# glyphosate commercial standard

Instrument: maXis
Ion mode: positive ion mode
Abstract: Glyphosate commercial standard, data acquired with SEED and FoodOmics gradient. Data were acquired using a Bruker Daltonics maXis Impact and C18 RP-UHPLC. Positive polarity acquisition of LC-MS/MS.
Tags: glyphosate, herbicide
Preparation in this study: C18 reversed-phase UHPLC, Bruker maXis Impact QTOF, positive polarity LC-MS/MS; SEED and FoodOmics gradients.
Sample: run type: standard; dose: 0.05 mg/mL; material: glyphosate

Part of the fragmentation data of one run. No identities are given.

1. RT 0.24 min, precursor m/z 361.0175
88.0386:3 110.0216:8 145.9979:13 185.0432:6 192.0038:100 193.0059:5 203.0531:27 207.9686:6 225.9778:5

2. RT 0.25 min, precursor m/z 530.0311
88.0399:7 110.0223:2 145.9984:3 170.0220:14 185.0425:2 192.0037:100 193.0073:6 203.0530:6 207.9678:2 225.9787:3 295.0014:3 361.0125:2 365.1053:17 376.9825:14

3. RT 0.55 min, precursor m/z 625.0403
393.9700:3 475.9955:2 477.9891:4 540.0067:12 558.0175:4 622.0287:100 623.0317:17

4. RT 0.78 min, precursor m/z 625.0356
393.9709:3 455.9887:2 475.9939:3 477.9908:4 540.0068:12 558.0175:3 622.0289:100 623.0315:17

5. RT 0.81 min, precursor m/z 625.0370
393.9717:2 455.9879:2 475.9958:2 477.9896:4 540.0067:11 558.0173:3 622.0292:100 623.0327:17

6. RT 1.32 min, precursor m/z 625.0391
393.9711:3 455.9880:2 475.9951:2 477.9893:5 540.0061:12 558.0165:4 622.0284:100 623.0314:19

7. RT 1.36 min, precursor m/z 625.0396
393.9722:3 475.9937:2 477.9892:4 540.0063:11 558.0189:4 622.0290:100 623.0317:19

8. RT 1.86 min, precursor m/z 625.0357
393.9716:3 455.9868:2 475.9942:2 477.9900:5 540.0070:12 558.0178:4 622.0291:100 623.0327:18

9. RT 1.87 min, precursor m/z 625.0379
393.9724:2 455.9880:2 475.9926:3 477.9897:4 540.0062:12 558.0188:3 622.0286:100 623.0320:18

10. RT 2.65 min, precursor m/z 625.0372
393.9720:2 455.9883:3 475.9938:2 477.9883:4 540.0064:11 558.0179:4 622.0284:100 623.0329:17

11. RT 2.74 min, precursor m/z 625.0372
393.9698:3 455.9867:2 475.9944:3 477.9894:5 540.0067:12 558.0164:4 622.0291:100 623.0320:19

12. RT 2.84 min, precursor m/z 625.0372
393.9717:2 475.9927:2 477.9915:4 540.0065:11 558.0179:3 622.0293:100 623.0323:17
